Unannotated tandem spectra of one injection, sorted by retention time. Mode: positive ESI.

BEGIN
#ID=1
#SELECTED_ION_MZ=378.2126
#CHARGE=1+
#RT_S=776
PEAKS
> 95.1025[10.8]
> 97.0592[38.5]
> 99.0634[53.4]
> 101.0881[25.8]
> 107.0544[7.3]
> 109.0513[6.1]
> 111.1527[17.5]
> 113.0207[43.4]
> 115.1407[39.9]
> 123.1010[22.1]
> 129.1387[6.9]
> 131.1100[6.9]
> 135.0577[6.1]
> 141.1202[13.3]
> 142.1036[9.7]
> 155.1332[10.1]
> 157.1352[28.5]
> 159.0614[8.0]
> 194.9273[13.4]
> 224.1335[5.7]
> 231.0914[6.0]
> 243.1208[6.2]
> 247.2802[6.0]
> 248.0844[36.1]
> 265.1570[5.9]
> 289.1149[6.0]
> 290.3202[8.6]
> 304.3783[7.5]
> 311.2665[7.1]
> 318.1191[22.8]
> 322.2859[7.5]
> 342.3688[19.4]
> 343.1683[13.1]
> 360.1273[100.0]
> 361.2047[80.5]
> 363.2511[8.3]
END

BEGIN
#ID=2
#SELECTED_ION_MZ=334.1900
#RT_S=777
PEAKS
> 101.1270[47.5]
> 109.1254[27.4]
> 111.0319[17.0]
> 113.1501[11.7]
> 123.1144[26.5]
> 129.0921[5.9]
> 131.1108[11.3]
> 143.1149[6.1]
> 149.1891[17.8]
> 151.1908[10.4]
> 155.1758[5.5]
> 157.1527[21.2]
> 158.9606[5.2]
> 164.8051[6.6]
> 167.1012[27.6]
> 169.1901[43.8]
> 171.0855[39.6]
> 183.1477[13.5]
> 204.1568[9.7]
> 208.2088[6.5]
> 213.1914[5.9]
> 215.1552[28.5]
> 222.2122[6.7]
> 240.1829[5.2]
> 246.2373[5.2]
> 257.2357[10.6]
> 267.2174[7.1]
> 271.2632[12.7]
> 274.2087[13.7]
> 280.2251[5.1]
> 292.2780[5.2]
> 299.0779[22.2]
> 306.3661[16.6]
> 316.2339[85.8]
> 317.1931[100.0]
> 325.1114[6.4]
END

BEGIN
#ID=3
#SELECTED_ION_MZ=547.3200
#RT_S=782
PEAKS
> 245.1343[4.0]
> 319.2281[3.7]
> 331.2467[4.1]
> 341.3186[4.7]
> 347.1755[5.1]
> 357.3026[3.6]
> 361.1846[5.7]
> 377.2555[3.7]
> 392.4315[12.4]
> 393.4834[7.1]
> 415.2899[4.6]
> 417.2116[21.1]
> 431.2175[3.8]
> 433.2532[4.7]
> 447.3145[8.0]
> 449.2648[3.7]
> 453.4229[4.3]
> 459.2134[9.3]
> 470.1470[4.9]
> 471.4444[10.2]
> 473.2965[6.8]
> 485.5047[5.0]
> 487.2438[21.5]
> 488.3763[4.8]
> 489.3096[14.5]
> 494.2986[3.8]
> 501.3798[5.7]
> 503.1656[12.7]
> 511.4852[4.0]
> 512.3101[14.3]
> 528.4235[30.0]
> 529.4407[100.0]
> 530.3448[60.7]
> 536.4392[8.1]
> 538.7289[8.7]
> 542.1509[3.9]
END

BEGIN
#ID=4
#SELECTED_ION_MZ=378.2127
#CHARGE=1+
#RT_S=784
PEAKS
> 91.1183[4.4]
> 99.0882[47.8]
> 101.0251[26.8]
> 111.0856[15.1]
> 113.0542[40.8]
> 115.1059[45.8]
> 127.1009[6.0]
> 129.1172[6.7]
> 137.1489[6.3]
> 141.0538[22.0]
> 142.1047[16.9]
> 147.0998[5.3]
> 155.1371[8.9]
> 157.1389[28.1]
> 165.0876[5.9]
> 173.1927[4.4]
> 191.2314[8.6]
> 200.9914[4.9]
> 205.1759[4.5]
> 229.2191[4.7]
> 231.1486[9.0]
> 233.2895[4.5]
> 248.0471[20.4]
> 273.1759[5.5]
> 285.1078[6.2]
> 301.1664[7.3]
> 318.0548[11.5]
> 320.2585[6.3]
> 327.1703[13.7]
> 332.1630[7.2]
> 333.3173[4.6]
> 334.2330[5.8]
> 342.1128[9.2]
> 343.1554[18.2]
> 360.2943[100.0]
> 361.1911[64.8]
END

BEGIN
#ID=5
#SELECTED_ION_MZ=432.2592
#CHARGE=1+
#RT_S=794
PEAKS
> 99.1176[5.6]
> 123.1355[5.3]
> 141.1295[8.3]
> 191.1112[4.6]
> 273.0273[4.0]
> 275.1053[10.7]
> 279.2667[4.4]
> 283.2035[5.1]
> 289.1878[8.2]
> 293.2213[6.4]
> 303.2242[5.4]
> 307.3015[5.8]
> 311.3382[3.9]
> 313.3838[7.7]
> 317.2258[5.0]
> 319.1760[8.3]
> 320.8929[14.8]
> 323.0470[9.0]
> 333.1639[5.0]
> 345.1529[10.5]
> 356.3602[6.4]
> 359.2898[4.0]
> 370.1232[3.6]
> 373.1233[21.5]
> 375.1046[13.1]
> 387.3412[11.8]
> 388.4275[4.0]
> 389.2580[4.8]
> 391.3257[5.5]
> 397.2238[10.9]
> 398.2424[7.9]
> 405.4169[4.2]
> 414.4839[9.8]
> 415.3288[100.0]
> 416.2200[90.4]
> 424.7370[6.6]
END

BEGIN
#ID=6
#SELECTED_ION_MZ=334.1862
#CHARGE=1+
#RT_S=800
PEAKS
> 79.1026[4.2]
> 97.0928[22.4]
> 99.1209[15.3]
> 109.1226[10.8]
> 111.1067[8.3]
> 113.1121[20.4]
> 115.0734[21.4]
> 123.0560[14.3]
> 125.0502[8.8]
> 131.1414[4.8]
> 141.0510[4.0]
> 149.1001[15.4]
> 155.1088[7.0]
> 156.9932[11.4]
> 159.9954[3.8]
> 164.1689[4.3]
> 167.1346[13.4]
> 169.1243[25.4]
> 171.0457[36.1]
> 179.1128[8.2]
> 183.1525[7.7]
> 209.1721[3.7]
> 236.0830[6.6]
> 257.1722[5.2]
> 262.2792[3.7]
> 271.2085[3.6]
> 274.1241[14.2]
> 283.2659[5.7]
> 288.2252[5.0]
> 290.3056[5.7]
> 298.2433[6.3]
> 299.1588[23.1]
> 306.2244[12.1]
> 310.8593[3.7]
> 316.3018[80.6]
> 317.2665[100.0]
END

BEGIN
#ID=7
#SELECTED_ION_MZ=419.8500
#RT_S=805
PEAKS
> 113.1235[12.9]
> 123.0962[13.7]
> 127.0703[86.7]
> 128.1497[7.2]
> 141.1373[13.1]
> 155.0975[4.9]
> 156.9959[9.9]
> 167.1378[6.0]
> 195.2058[5.8]
> 255.1840[5.9]
> 261.1500[18.6]
> 275.1656[100.0]
> 276.2214[13.0]
> 287.2538[6.4]
> 289.2136[9.6]
> 290.2440[10.8]
> 293.2402[27.3]
> 319.2376[6.5]
> 331.3547[5.6]
> 343.2643[6.4]
> 345.2681[6.1]
> 358.3521[5.2]
> 359.3546[11.2]
> 360.2844[8.5]
> 361.2693[10.8]
> 362.1268[6.6]
> 363.2612[11.6]
> 369.3884[6.3]
> 373.4326[10.0]
> 374.3682[5.8]
> 375.3647[5.2]
> 383.4191[7.4]
> 385.1325[17.7]
> 401.3319[56.1]
> 402.3255[49.7]
> 403.2715[42.5]
END

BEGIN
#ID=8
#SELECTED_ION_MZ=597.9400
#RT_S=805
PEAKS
> 123.0412[100.0]
> 137.0554[38.1]
> 168.8375[33.1]
> 181.0828[89.6]
> 195.0990[67.0]
> 211.1465[40.4]
> 237.1111[59.1]
> 239.1226[35.0]
> 249.2515[28.2]
> 295.1152[34.3]
> 295.1529[39.1]
> 311.2918[35.4]
> 337.1628[28.3]
> 351.1744[41.6]
> 353.1632[47.4]
> 366.1003[34.2]
END

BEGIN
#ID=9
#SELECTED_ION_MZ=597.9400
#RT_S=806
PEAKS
> 195.0885[7.3]
> 209.0942[7.5]
> 251.2571[7.3]
> 253.1302[9.5]
> 265.1956[6.9]
> 269.1432[7.4]
> 281.0067[9.2]
> 295.1709[10.6]
> 309.2686[9.7]
> 311.2321[21.5]
> 313.2085[6.7]
> 325.3528[7.8]
> 337.2133[6.9]
> 351.2015[12.3]
> 353.1408[16.0]
> 367.2103[12.8]
> 379.1200[7.8]
> 407.3306[7.6]
> 409.2925[14.9]
> 411.2657[7.5]
> 423.2766[6.8]
> 439.1598[6.7]
> 465.3312[9.8]
> 467.2873[18.6]
> 509.4059[15.4]
> 521.4359[12.5]
> 523.4002[6.5]
> 537.7014[100.0]
> 538.3952[14.9]
> 539.3008[19.4]
> 540.3263[10.5]
> 553.4546[6.9]
> 563.4634[14.0]
> 579.3596[30.4]
> 580.4313[52.3]
> 581.4387[100.0]
END

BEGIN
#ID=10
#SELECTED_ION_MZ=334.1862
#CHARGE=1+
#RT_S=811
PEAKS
> 97.0574[35.1]
> 109.0837[10.3]
> 111.1359[10.2]
> 113.1135[21.9]
> 115.0576[29.6]
> 123.1328[8.9]
> 127.1304[6.1]
> 131.1224[4.5]
> 137.0961[3.9]
> 139.1586[9.8]
> 149.1603[12.9]
> 153.1731[5.0]
> 157.1026[16.0]
> 159.2042[5.1]
> 161.9441[3.8]
> 164.9886[3.7]
> 167.1341[16.2]
> 169.1132[20.6]
> 171.1149[26.5]
> 173.1314[3.6]
> 199.2540[5.6]
> 204.2579[6.8]
> 206.1978[5.4]
> 215.1521[21.7]
> 232.2659[5.2]
> 243.1648[9.8]
> 249.2209[4.1]
> 271.2574[5.6]
> 274.2325[16.5]
> 276.0482[3.5]
> 280.2503[3.9]
> 281.0111[3.7]
> 298.0066[5.3]
> 299.1659[24.2]
> 316.2322[69.7]
> 317.2527[100.0]
END

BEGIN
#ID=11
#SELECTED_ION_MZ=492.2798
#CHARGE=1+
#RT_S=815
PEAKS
> 99.1219[5.4]
> 109.1461[5.7]
> 111.0503[12.1]
> 113.1123[19.1]
> 115.1394[6.9]
> 141.1609[10.6]
> 155.0860[6.3]
> 157.0890[19.6]
> 171.1597[6.5]
> 181.0405[5.8]
> 185.1169[5.5]
> 229.2274[4.7]
> 248.0556[12.2]
> 270.2236[58.0]
> 304.3659[5.7]
> 319.1182[8.2]
> 320.2772[5.8]
> 362.2210[25.7]
> 363.3039[5.3]
> 388.2370[5.0]
> 403.6506[7.4]
> 415.2968[10.8]
> 425.2841[6.4]
> 429.2608[6.5]
> 430.4777[5.8]
> 432.3800[27.9]
> 433.4624[5.1]
> 434.3909[13.7]
> 439.3172[5.2]
> 447.5266[10.7]
> 448.3140[5.9]
> 457.2968[25.6]
> 473.4702[26.3]
> 474.3850[100.0]
> 475.2658[72.7]
> 483.5363[18.4]
END

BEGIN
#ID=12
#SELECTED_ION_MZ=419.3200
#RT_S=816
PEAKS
> 149.0234[28.6]
> 335.8331[2.4]
> 359.8304[4.6]
> 360.8391[100.0]
END

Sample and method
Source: Homo sapiens
MS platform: LTQ Velos ETD
Run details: method: LC-MS/MS lipidomics positive mode; material: blood plasma; clinical group: undiagnosed disease network participant (proband or relative)
Dataset: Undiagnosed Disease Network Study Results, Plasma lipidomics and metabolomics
